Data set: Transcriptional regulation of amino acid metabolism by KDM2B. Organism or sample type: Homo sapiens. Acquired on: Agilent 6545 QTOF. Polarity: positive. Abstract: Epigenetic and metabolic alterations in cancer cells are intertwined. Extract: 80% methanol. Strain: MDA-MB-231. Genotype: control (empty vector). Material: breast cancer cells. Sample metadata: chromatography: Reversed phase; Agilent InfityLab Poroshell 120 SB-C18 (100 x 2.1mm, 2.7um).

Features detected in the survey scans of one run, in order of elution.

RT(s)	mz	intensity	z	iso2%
98	645.147	9.3e5	-	-
98	944.238	7.4e5	1	-
98	190.107	7.3e5	-	-
98	354.095	5.0e5	-	-
98	300.119	3.8e5	-	-
98	669.093	3.7e5	-	-
98	653.127	3.4e5	-	-
98	735.119	2.5e5	-	-
99	647.164	7.8e5	-	-
99	933.248	4.2e5	2	-
99	1086.788	4.1e5	2	-
99	389.177	3.0e5	-	-
99	362.010	2.9e5	-	-
99	97.731	2.8e5	-	-
99	491.156	2.4e5	-	-
99	95.086	1.9e5	-	-
99	245.058	9.6e5	-	-
99	946.728	8.1e5	2	-
99	307.101	5.6e5	-	-
99	274.103	5.1e5	-	-
99	321.085	4.6e5	-	-
99	292.113	4.5e5	-	-
99	540.161	4.4e5	-	-
99	583.203	3.3e5	-	-
99	994.181	3.1e5	-	-
99	957.718	3.0e5	2	-
99	275.110	2.9e5	-	-
99	631.169	2.4e5	-	-
99	105.648	2.1e5	-	-
100	162.021	1.5e6	-	-
100	1075.801	8.6e5	2	-
100	142.032	6.8e5	-	-
100	173.091	4.5e5	-	-
100	1125.240	4.1e5	-	-
100	793.186	1.8e5	-	-
100	675.108	1.8e5	-	-
101	1100.273	1.4e6	2	-
101	113.021	5.9e5	-	-
101	247.139	5.1e5	-	-
101	971.699	4.3e5	-	-
101	1111.258	4.2e5	2	-
101	229.154	2.9e5	-	-
101	181.044	2.9e5	-	-
101	235.075	2.7e5	-	-
101	196.181	2.6e5	-	-
101	751.113	1.9e5	-	-
101	251.069	1.5e6	-	-
101	993.179	7.7e5	-	-
101	356.075	2.8e5	-	-
101	867.997	2.5e5	-	-
101	196.063	2.5e5	-	-
102	686.098	1.2e6	1	-
102	379.127	4.4e5	-	-
102	325.106	3.7e5	-	-
102	231.097	3.2e5	-	-
102	140.037	2.2e5	-	-
102	144.605	2.1e5	-	-
103	198.037	1.4e6	-	-
103	412.138	9.3e5	-	-
103	158.044	8.7e5	-	-
103	225.622	7.6e5	2	-
103	450.237	6.2e5	-	-
103	190.963	5.7e5	-	-
103	473.135	5.4e5	-	-
103	91.039	3.0e5	-	-
103	207.966	2.2e5	-	-
103	668.084	2.1e5	-	-
103	640.155	1.7e5	-	-
103	172.040	1.6e6	-	-
103	101.003	1.3e6	-	-
103	365.112	7.2e5	-	-
103	80.025	7.0e5	-	-
103	368.148	6.9e5	-	-
103	815.083	3.7e5	-	-
103	526.180	3.6e5	-	-
103	397.163	3.3e5	-	-
103	203.222	1.9e5	-	-
103	106.086	1.8e5	-	-
103	115.075	1.8e5	-	-
104	352.053	1.4e6	1	-
104	221.981	5.3e5	-	-
104	650.944	3.3e5	-	-
104	375.198	3.2e5	-	-
105	247.128	1.2e6	1	-
105	180.068	1.1e6	-	-
105	135.003	1.1e6	-	-
105	189.123	9.9e5	-	-
105	322.105	9.3e5	1	-
105	171.026	9.2e5	-	-
105	413.417	7.9e5	-	-
105	250.037	4.1e5	-	-
105	384.143	2.9e5	-	-
105	257.053	1.9e5	-	-
105	374.036	1.8e5	-	-
106	205.063	1.2e6	-	-
106	188.035	9.6e5	-	-
106	264.154	9.1e5	-	-
106	131.033	4.7e5	-	-
106	544.081	3.6e5	1	-
106	192.032	2.0e5	-	-
